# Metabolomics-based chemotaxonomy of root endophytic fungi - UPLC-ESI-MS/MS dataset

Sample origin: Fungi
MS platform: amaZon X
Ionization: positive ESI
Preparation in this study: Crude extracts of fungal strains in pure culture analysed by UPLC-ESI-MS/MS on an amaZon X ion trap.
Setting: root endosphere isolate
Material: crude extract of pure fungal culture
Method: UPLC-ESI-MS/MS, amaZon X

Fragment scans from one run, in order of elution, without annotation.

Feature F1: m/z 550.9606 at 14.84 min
535.3514 <97%>
534.7892 <5%>
533.4105 <4%>
505.2632 <6%>
489.2862 <5%>
299.3438 <20%>
298.3552 <100%>
296.3323 <5%>
283.1583 <7%>
249.0651 <5%>

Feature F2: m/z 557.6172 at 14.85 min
555.5885 <31%>
541.3573 <100%>
539.5157 <80%>
521.3655 <50%>
497.4215 <33%>
471.3028 <31%>
424.9996 <59%>
414.3974 <50%>
412.2094 <32%>
387.8662 <38%>
357.2406 <34%>
291.0842 <42%>
286.2531 <36%>
259.1348 <47%>

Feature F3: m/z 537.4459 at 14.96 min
519.3597 <5%>
492.3826 <9%>
491.2829 <14%>
490.2108 <7%>
479.3710 <5%>
425.2691 <4%>
257.0731 <7%>
256.0807 <9%>
255.0993 <100%>
213.0311 <9%>
197.0620 <13%>

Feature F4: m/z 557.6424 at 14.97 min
540.3879 <7%>
539.3909 <18%>
516.3891 <6%>
513.2794 <9%>
512.2429 <8%>
497.1756 <9%>
431.1619 <7%>
372.0176 <8%>
371.1218 <8%>
286.1674 <7%>
275.2046 <7%>
274.0767 <12%>
273.0732 <100%>
233.1464 <8%>

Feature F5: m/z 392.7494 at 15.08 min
321.1643 <12%>
307.1531 <9%>
269.1523 <9%>
268.1465 <12%>
267.1307 <30%>
266.1425 <62%>
265.1332 <100%>
237.0896 <10%>
225.0688 <10%>
223.1017 <8%>
213.0805 <7%>
211.1214 <7%>
209.0938 <6%>
173.0590 <30%>

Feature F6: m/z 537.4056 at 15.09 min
518.2692 <13%>
517.3372 <16%>
497.2023 <9%>
492.0853 <8%>
491.3003 <31%>
490.2761 <7%>
401.3061 <17%>
256.0656 <13%>
255.0856 <100%>
252.1190 <10%>
251.0830 <55%>
234.0485 <9%>
233.0792 <22%>
197.0979 <10%>

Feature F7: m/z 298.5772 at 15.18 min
280.2717 <68%>
279.3502 <11%>
279.0847 <100%>
251.2249 <11%>
250.9908 <49%>
171.1464 <84%>
149.0846 <54%>

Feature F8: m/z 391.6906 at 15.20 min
373.2988 <20%>
372.2986 <19%>
333.1770 <15%>
331.0569 <29%>
293.1795 <21%>
267.1473 <65%>
266.1412 <100%>
265.1266 <93%>
249.0935 <11%>
247.0706 <14%>
239.1926 <13%>
173.0302 <27%>
171.0453 <14%>
148.9673 <24%>

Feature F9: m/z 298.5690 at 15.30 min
281.0847 <33%>
268.3030 <100%>
261.0225 <36%>
254.2983 <35%>
254.1243 <30%>
253.1900 <21%>
252.9894 <6%>
251.0838 <19%>
243.1358 <38%>
228.9280 <28%>
185.9904 <5%>
169.0207 <14%>
143.9906 <23%>

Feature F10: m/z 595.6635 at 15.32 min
314.1988 <10%>
313.1762 <100%>
271.1306 <19%>
256.1446 <5%>
255.1320 <26%>
213.0839 <4%>

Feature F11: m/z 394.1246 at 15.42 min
335.2419 <15%>
323.2451 <7%>
322.1945 <5%>
309.1849 <8%>
270.1679 <7%>
269.1663 <39%>
268.1451 <100%>
267.1488 <23%>
251.1315 <10%>
225.1514 <7%>
211.1530 <10%>
199.1049 <10%>
173.0968 <7%>
134.0998 <16%>

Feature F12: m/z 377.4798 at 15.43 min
307.1897 <24%>
297.2286 <14%>
294.1684 <17%>
293.1802 <100%>
283.2329 <16%>
269.1421 <8%>
253.1481 <24%>
252.1363 <13%>
251.1168 <41%>
237.1295 <10%>
227.1445 <10%>
185.1832 <8%>
183.1187 <11%>
157.1094 <8%>

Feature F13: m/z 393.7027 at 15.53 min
335.1879 <14%>
291.0967 <5%>
283.1816 <5%>
269.1663 <29%>
268.1155 <100%>
267.1639 <15%>
251.1492 <7%>
227.1087 <5%>
225.0891 <4%>
213.1422 <4%>
211.1055 <5%>
199.0820 <6%>

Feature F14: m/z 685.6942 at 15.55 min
668.3451 <75%>
649.3070 <59%>
636.5206 <27%>
597.4281 <100%>
587.2714 <21%>
553.3468 <47%>
551.1468 <66%>
517.3652 <32%>
506.9577 <28%>
407.1974 <5%>
399.2680 <9%>

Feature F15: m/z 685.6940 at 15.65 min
683.3621 <100%>
680.3658 <54%>
669.3823 <42%>
655.4484 <56%>
652.5842 <59%>
611.3330 <66%>
557.6193 <41%>
557.2168 <65%>
531.3663 <45%>
515.2794 <56%>
430.2219 <96%>
429.1057 <47%>
371.2205 <59%>
343.2719 <43%>

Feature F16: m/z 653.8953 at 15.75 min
635.3975 <5%>
375.1704 <6%>
373.1974 <16%>
372.2943 <8%>
371.2158 <100%>
329.1031 <19%>
318.1431 <6%>
317.2354 <27%>
314.2043 <7%>
313.1991 <30%>
271.1105 <7%>

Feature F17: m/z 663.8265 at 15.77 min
608.3148 <36%>
607.3208 <100%>
553.2363 <8%>
552.2573 <35%>
551.2555 <97%>
549.2897 <7%>
544.4022 <8%>
543.3997 <5%>
497.2298 <5%>
496.2366 <16%>
495.2122 <25%>

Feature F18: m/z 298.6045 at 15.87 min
276.7407 <59%>
270.2209 <100%>
253.0567 <37%>
241.0530 <55%>
240.2389 <16%>
227.1157 <83%>
209.1466 <33%>
197.0834 <26%>
180.0843 <45%>
171.1783 <68%>
157.1150 <20%>
153.0220 <25%>
121.1459 <45%>
112.9598 <53%>

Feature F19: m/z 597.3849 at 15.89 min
595.2777 <55%>
580.3660 <33%>
579.3704 <98%>
578.9608 <21%>
578.3168 <45%>
577.3502 <22%>
551.1082 <14%>
548.4445 <21%>
547.3344 <54%>
509.2843 <15%>
469.1641 <14%>
377.2568 <51%>
318.1544 <22%>
317.1552 <100%>

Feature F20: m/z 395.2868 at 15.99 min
377.2971 <18%>
337.2158 <8%>
311.2228 <11%>
271.1573 <18%>
270.1493 <18%>
269.1399 <100%>
268.1414 <11%>
255.1478 <7%>
253.1998 <8%>
251.1810 <7%>
229.1205 <8%>
177.1254 <9%>
173.1274 <6%>
149.1364 <7%>

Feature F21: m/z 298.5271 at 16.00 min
280.0212 <8%>
270.2371 <55%>
256.9908 <81%>
251.1155 <100%>
241.0516 <8%>
238.9277 <39%>
221.2404 <14%>
215.0216 <14%>
199.1776 <24%>
190.1154 <34%>

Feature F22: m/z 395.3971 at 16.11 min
378.2415 <9%>
377.2820 <34%>
337.3253 <9%>
325.1632 <9%>
311.1826 <15%>
271.1647 <11%>
270.1020 <9%>
269.1507 <100%>
268.1807 <30%>
267.1653 <9%>
251.1153 <10%>
229.1137 <9%>
215.1053 <9%>
173.1405 <9%>

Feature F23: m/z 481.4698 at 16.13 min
465.2807 <52%>
463.3257 <28%>
453.2109 <13%>
436.2227 <15%>
435.2789 <16%>
435.0411 <9%>
434.3189 <13%>
399.2721 <9%>
356.1830 <32%>
355.2201 <100%>
325.1314 <11%>
283.1133 <34%>
239.0983 <16%>
177.1070 <9%>

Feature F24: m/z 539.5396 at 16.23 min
537.1759 <7%>
520.3909 <7%>
435.3901 <5%>
327.1729 <12%>
256.2116 <8%>
255.0842 <21%>
234.0339 <15%>
233.0958 <100%>
205.0903 <8%>
201.0818 <8%>
191.0460 <9%>
187.1064 <6%>
174.1421 <4%>
173.0630 <19%>

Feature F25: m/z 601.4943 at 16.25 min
599.4135 <79%>
584.4513 <15%>
583.3275 <59%>
583.0453 <27%>
582.4260 <30%>
581.3621 <19%>
572.4445 <21%>
557.3268 <22%>
543.4437 <19%>
519.3838 <94%>
485.3841 <16%>
433.2836 <42%>
415.1573 <30%>
349.1509 <100%>

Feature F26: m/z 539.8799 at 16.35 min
523.3611 <5%>
523.1411 <4%>
522.4280 <9%>
521.4502 <6%>
520.2963 <6%>
493.8780 <5%>
430.3626 <5%>
414.0548 <5%>
327.0991 <11%>
311.2437 <8%>
257.0253 <9%>
256.0404 <24%>
255.0386 <100%>
233.1133 <11%>

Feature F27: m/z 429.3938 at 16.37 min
427.4099 <15%>
411.2658 <20%>
410.2475 <13%>
409.2770 <26%>
384.2284 <11%>
381.2567 <12%>
371.2350 <19%>
314.9821 <12%>
311.3012 <100%>
310.3069 <11%>
309.2243 <44%>
301.1376 <11%>
261.1954 <14%>
147.1232 <12%>

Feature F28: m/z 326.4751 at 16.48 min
282.1276 <4%>
271.1177 <7%>
269.0821 <7%>
186.2350 <100%>

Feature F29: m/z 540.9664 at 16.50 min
539.3374 <18%>
524.3710 <40%>
523.2912 <52%>
507.3958 <45%>
496.3153 <18%>
495.2510 <30%>
371.1339 <24%>
329.0934 <14%>
327.1608 <100%>
311.3164 <32%>
259.1015 <15%>
257.0859 <18%>
256.2100 <16%>
255.1024 <30%>

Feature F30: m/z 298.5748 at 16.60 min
282.2083 <7%>
269.2101 <17%>
268.0858 <23%>
254.0517 <6%>
240.1472 <8%>
238.8027 <14%>
238.1782 <22%>
185.0839 <7%>
170.0843 <100%>
128.0203 <13%>
111.1004 <34%>

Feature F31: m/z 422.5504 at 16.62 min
377.2781 <7%>
351.2707 <10%>
350.2340 <8%>
338.2298 <9%>
337.2592 <38%>
336.2411 <100%>
322.1776 <9%>
321.1841 <6%>
296.2104 <16%>
195.0531 <4%>
148.0965 <14%>
135.1246 <6%>
134.1293 <53%>

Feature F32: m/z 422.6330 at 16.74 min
351.3046 <9%>
350.2607 <9%>
338.1636 <5%>
337.2406 <36%>
336.2479 <100%>
322.2345 <7%>
296.2592 <6%>
148.1000 <9%>
134.0909 <26%>

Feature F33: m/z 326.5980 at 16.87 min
308.2640 <92%>
307.1781 <38%>
297.2375 <29%>
283.3142 <52%>
282.2042 <38%>
281.2714 <25%>
279.8651 <20%>
271.1360 <70%>
255.2092 <26%>
242.1288 <61%>
237.1156 <30%>
213.2404 <33%>
187.1672 <100%>
184.1984 <77%>

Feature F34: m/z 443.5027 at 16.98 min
441.3085 <79%>
427.2899 <39%>
426.3707 <22%>
426.1700 <22%>
425.2455 <34%>
409.1632 <25%>
399.1714 <31%>
387.2640 <36%>
386.2662 <22%>
385.3271 <70%>
317.1069 <22%>
311.2561 <32%>
276.0470 <25%>
261.0800 <100%>

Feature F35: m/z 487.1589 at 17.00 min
485.3389 <80%>
471.2377 <56%>
470.3379 <24%>
469.3622 <22%>
467.2396 <26%>
441.2262 <64%>
439.3834 <24%>
430.3084 <21%>
429.3448 <57%>
329.0777 <22%>
315.1848 <30%>
305.0731 <100%>
264.0623 <31%>
175.0882 <21%>

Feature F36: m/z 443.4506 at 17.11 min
441.3027 <53%>
427.1818 <36%>
425.2643 <30%>
425.0572 <24%>
399.2248 <87%>
385.3618 <100%>
357.0776 <23%>
325.3794 <21%>
311.2623 <29%>
303.0222 <23%>
275.0635 <25%>
261.0417 <89%>
244.1593 <22%>
202.9523 <21%>

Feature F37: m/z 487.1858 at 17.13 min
485.3019 <39%>
471.2645 <100%>
469.2902 <38%>
469.0725 <32%>
441.3762 <42%>
431.2641 <33%>
430.3543 <37%>
429.2570 <58%>
427.2411 <57%>
411.2876 <33%>
323.2134 <37%>
305.1779 <96%>
264.0930 <63%>
205.0988 <45%>

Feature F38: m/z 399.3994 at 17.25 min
380.2990 <21%>
357.3289 <14%>
353.1143 <15%>
341.2632 <31%>
312.2626 <18%>
311.3324 <36%>
299.1067 <100%>
296.3087 <22%>
256.0219 <20%>
229.1903 <16%>
225.0713 <15%>
217.1264 <38%>
198.9830 <40%>
147.0238 <19%>

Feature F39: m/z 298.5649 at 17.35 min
269.7079 <13%>
268.2856 <100%>
262.8040 <32%>
262.1779 <21%>
253.9916 <26%>
253.1724 <82%>
251.2231 <59%>
240.3028 <45%>
197.1088 <16%>
186.2272 <44%>
132.9891 <20%>
126.0173 <6%>

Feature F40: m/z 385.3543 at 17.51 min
383.2399 <42%>
373.6792 <31%>
368.2692 <72%>
367.2302 <73%>
366.1704 <54%>
365.2582 <38%>
345.0479 <33%>
342.0530 <41%>
339.2093 <40%>
327.1425 <100%>
309.1630 <50%>
285.1291 <32%>
272.9256 <33%>
227.1028 <38%>

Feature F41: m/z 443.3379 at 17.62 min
425.1939 <44%>
424.3079 <41%>
399.2419 <61%>
397.3263 <47%>
396.3217 <72%>
387.2033 <37%>
385.3419 <45%>
358.1444 <38%>
325.3455 <54%>
316.1396 <31%>
311.2093 <40%>
306.8290 <30%>
261.0495 <100%>
226.9545 <37%>

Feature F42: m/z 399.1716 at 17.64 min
381.2461 <23%>
379.1955 <31%>
375.2899 <27%>
374.9145 <18%>
341.2606 <37%>
313.0667 <22%>
311.3511 <37%>
311.1492 <45%>
299.1170 <100%>
296.1862 <25%>
281.1466 <27%>
217.0077 <18%>
199.0130 <52%>
147.0883 <62%>

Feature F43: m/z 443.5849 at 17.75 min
427.2562 <67%>
426.3312 <63%>
425.2157 <49%>
424.2608 <73%>
422.6741 <45%>
402.1283 <73%>
399.2015 <41%>
398.9265 <77%>
397.2859 <51%>
395.7884 <51%>
385.3669 <40%>
315.1956 <67%>
278.9105 <56%>
261.0660 <100%>

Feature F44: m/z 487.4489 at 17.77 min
485.3601 <87%>
471.2952 <100%>
469.2064 <75%>
465.7371 <44%>
464.7743 <40%>
445.1329 <50%>
442.2232 <51%>
441.2363 <66%>
430.2838 <43%>
424.8796 <50%>
407.2019 <56%>
387.1700 <37%>
367.3732 <43%>
305.0741 <79%>

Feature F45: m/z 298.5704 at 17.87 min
295.1487 <62%>
280.1353 <34%>
279.9054 <72%>
273.7599 <100%>
270.3342 <64%>
261.1685 <54%>
256.0771 <51%>
239.2094 <59%>
235.0845 <65%>
212.1809 <43%>
181.1664 <61%>
179.9901 <34%>
157.0221 <65%>
137.1154 <36%>

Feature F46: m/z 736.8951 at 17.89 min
719.5283 <12%>
718.4945 <27%>
717.4694 <4%>
710.9310 <5%>
670.4745 <6%>
538.3939 <4%>
481.2619 <28%>
480.2776 <100%>
478.3009 <6%>
462.2825 <5%>
393.2083 <8%>
282.2671 <5%>
271.1359 <5%>
269.1139 <15%>

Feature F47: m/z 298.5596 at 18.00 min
289.2719 <44%>
283.9905 <26%>
279.9906 <45%>
279.7682 <100%>
278.1154 <26%>
266.9916 <51%>
251.0223 <24%>
245.1698 <38%>
241.1480 <28%>
199.1154 <25%>
142.0530 <40%>
139.9566 <30%>
126.8695 <43%>
109.1128 <27%>

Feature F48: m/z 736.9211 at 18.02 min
719.4430 <19%>
718.5687 <22%>
717.4136 <9%>
612.4547 <6%>
563.5078 <16%>
538.3748 <6%>
481.2669 <36%>
480.2844 <100%>
478.2254 <10%>
436.3856 <5%>
393.1728 <11%>
300.2899 <7%>
269.0553 <10%>
254.0990 <5%>

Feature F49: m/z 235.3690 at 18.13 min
217.0885 <19%>
207.1067 <33%>
203.0718 <66%>
193.1259 <24%>
191.1144 <85%>
189.1023 <95%>
185.0618 <44%>
176.1345 <46%>
175.0711 <75%>
161.0659 <25%>
159.1001 <100%>
157.0882 <39%>
147.1574 <35%>
131.1205 <21%>

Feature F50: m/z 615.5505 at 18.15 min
599.3503 <8%>
598.4330 <45%>
597.4226 <100%>
542.5083 <10%>
541.3340 <17%>
531.3494 <11%>
524.4082 <13%>
523.3793 <18%>
517.3113 <8%>
505.4236 <14%>
337.2422 <12%>
335.1870 <12%>
333.2772 <8%>
297.3069 <12%>

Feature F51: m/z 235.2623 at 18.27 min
217.0701 <20%>
203.0744 <66%>
193.1299 <24%>
191.1102 <73%>
189.0946 <91%>
185.0907 <39%>
179.0686 <14%>
176.0931 <47%>
175.0752 <57%>
161.1085 <16%>
159.1069 <100%>
157.0716 <34%>
147.1324 <27%>
131.0853 <20%>

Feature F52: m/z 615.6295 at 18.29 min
598.4008 <28%>
597.4437 <100%>
596.1320 <10%>
545.2729 <13%>
541.4050 <20%>
531.3149 <13%>
523.3190 <28%>
517.3608 <9%>
505.3040 <16%>
491.3335 <11%>
489.3121 <12%>
339.3392 <12%>
337.2451 <17%>
333.2494 <12%>

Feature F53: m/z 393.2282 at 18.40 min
378.4106 <7%>
375.2573 <11%>
335.2212 <12%>
269.1543 <26%>
268.1046 <100%>
267.1115 <24%>
265.1415 <10%>
251.1736 <14%>
241.1503 <8%>
227.1476 <6%>
211.1180 <15%>
210.8889 <8%>
199.1282 <7%>
149.0236 <16%>

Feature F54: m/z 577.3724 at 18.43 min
558.8975 <22%>
557.6920 <32%>
557.4142 <19%>
556.8505 <19%>
555.9295 <26%>
553.6853 <50%>
533.0312 <28%>
532.2620 <28%>
531.1188 <23%>
529.6075 <21%>
517.6161 <20%>
496.2652 <43%>
457.2309 <27%>
456.3463 <100%>

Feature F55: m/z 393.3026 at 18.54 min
375.1876 <12%>
335.1824 <16%>
323.2278 <9%>
309.1302 <11%>
291.1467 <11%>
279.1285 <11%>
269.1301 <51%>
268.1647 <100%>
267.1293 <40%>
251.1517 <12%>
249.1231 <9%>
215.1486 <11%>
211.0442 <14%>
199.1203 <15%>

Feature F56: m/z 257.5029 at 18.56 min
249.9642 <28%>
244.8032 <31%>
241.7415 <33%>
239.7918 <25%>
239.0017 <38%>
238.0453 <35%>
237.1210 <34%>
234.9789 <45%>
233.7486 <71%>
232.8550 <45%>
216.9232 <29%>
212.2083 <25%>
200.1397 <100%>
158.1022 <28%>

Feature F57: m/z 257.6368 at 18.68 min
250.0529 <21%>
241.7823 <24%>
239.0889 <46%>
238.0121 <33%>
235.8285 <57%>
234.9721 <43%>
233.7750 <52%>
216.9406 <22%>
215.0042 <24%>
200.1695 <23%>
197.9507 <48%>
193.9911 <40%>
187.0664 <100%>
169.8920 <23%>

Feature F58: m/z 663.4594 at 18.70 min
647.3072 <16%>
616.8550 <14%>
616.5159 <16%>
608.2600 <21%>
607.3231 <96%>
604.4529 <8%>
603.1326 <8%>
599.7103 <11%>
552.3005 <33%>
551.2917 <85%>
544.3663 <28%>
543.3766 <100%>
496.2974 <24%>
495.2205 <21%>

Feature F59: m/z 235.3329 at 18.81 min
217.0982 <27%>
207.0822 <29%>
203.0836 <46%>
191.1111 <64%>
189.0694 <81%>
185.0524 <43%>
179.1295 <17%>
176.1028 <34%>
175.0977 <63%>
161.1489 <16%>
159.1084 <100%>
157.0947 <49%>
147.1230 <41%>
131.1154 <26%>

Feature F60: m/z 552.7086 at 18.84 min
552.7034 <25%>
523.6899 <23%>
523.1116 <20%>
522.7740 <20%>
495.6833 <20%>
493.7321 <22%>
493.5160 <26%>
492.8287 <53%>
492.3640 <19%>
492.1255 <43%>
491.1205 <29%>
476.0728 <22%>
455.0806 <21%>
361.8104 <100%>

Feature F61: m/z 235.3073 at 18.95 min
217.0445 <23%>
207.0971 <36%>
203.0728 <57%>
193.1195 <23%>
191.0824 <76%>
189.0907 <87%>
185.0535 <36%>
179.0914 <18%>
176.0934 <28%>
175.0872 <58%>
159.1041 <100%>
157.0822 <72%>
147.1067 <36%>
131.0954 <18%>

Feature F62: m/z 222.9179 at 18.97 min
206.9592 <7%>
205.9553 <12%>
205.1066 <46%>
204.0957 <17%>
203.1359 <29%>
192.9281 <8%>
191.0783 <16%>
181.0491 <100%>
179.0970 <19%>
175.0498 <9%>
149.0675 <10%>
147.0754 <12%>
122.0386 <22%>
111.0599 <16%>

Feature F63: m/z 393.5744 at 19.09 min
377.3669 <7%>
375.1613 <8%>
335.1884 <15%>
309.1714 <6%>
283.1524 <5%>
269.1435 <43%>
268.1475 <100%>
267.0984 <19%>
252.1739 <5%>
251.1621 <12%>
227.1145 <5%>
211.1022 <7%>
199.1514 <8%>
173.1685 <5%>

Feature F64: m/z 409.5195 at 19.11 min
393.3241 <79%>
392.3266 <34%>
391.1956 <100%>
353.1774 <44%>
351.2072 <26%>
339.2335 <24%>
325.2347 <31%>
285.0709 <43%>
284.1469 <41%>
283.1690 <59%>
267.0887 <32%>
265.1564 <34%>
249.1270 <40%>
173.1633 <25%>

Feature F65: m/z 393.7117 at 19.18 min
375.2825 <9%>
337.2098 <9%>
335.2234 <15%>
309.3327 <7%>
281.1807 <6%>
269.1624 <64%>
268.1349 <100%>
267.1524 <17%>
253.1760 <9%>
251.0753 <8%>
213.0114 <9%>
211.2211 <8%>
199.0502 <14%>
172.9473 <7%>

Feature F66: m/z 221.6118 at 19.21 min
205.0476 <18%>
203.9345 <24%>
203.2055 <100%>
202.9781 <35%>
202.1177 <25%>
201.7693 <15%>
193.1583 <29%>
178.8354 <17%>
177.1463 <9%>
157.8324 <8%>
123.1470 <15%>
122.1177 <25%>
121.8957 <5%>

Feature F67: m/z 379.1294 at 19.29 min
310.2363 <54%>
309.1528 <100%>
308.2842 <79%>
297.1775 <58%>
295.1572 <91%>
293.0398 <49%>
283.1736 <54%>
253.1412 <94%>
251.1660 <55%>
239.1038 <50%>
211.1724 <75%>
171.1728 <83%>
159.1537 <85%>
156.9926 <59%>

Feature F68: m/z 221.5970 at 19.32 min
205.8967 <12%>
203.9309 <100%>
203.0687 <40%>
201.8325 <10%>
200.0241 <61%>
193.8968 <67%>
193.1281 <25%>
179.0844 <8%>
162.0845 <7%>
161.0843 <14%>
160.0844 <13%>
147.0820 <27%>
111.0531 <8%>
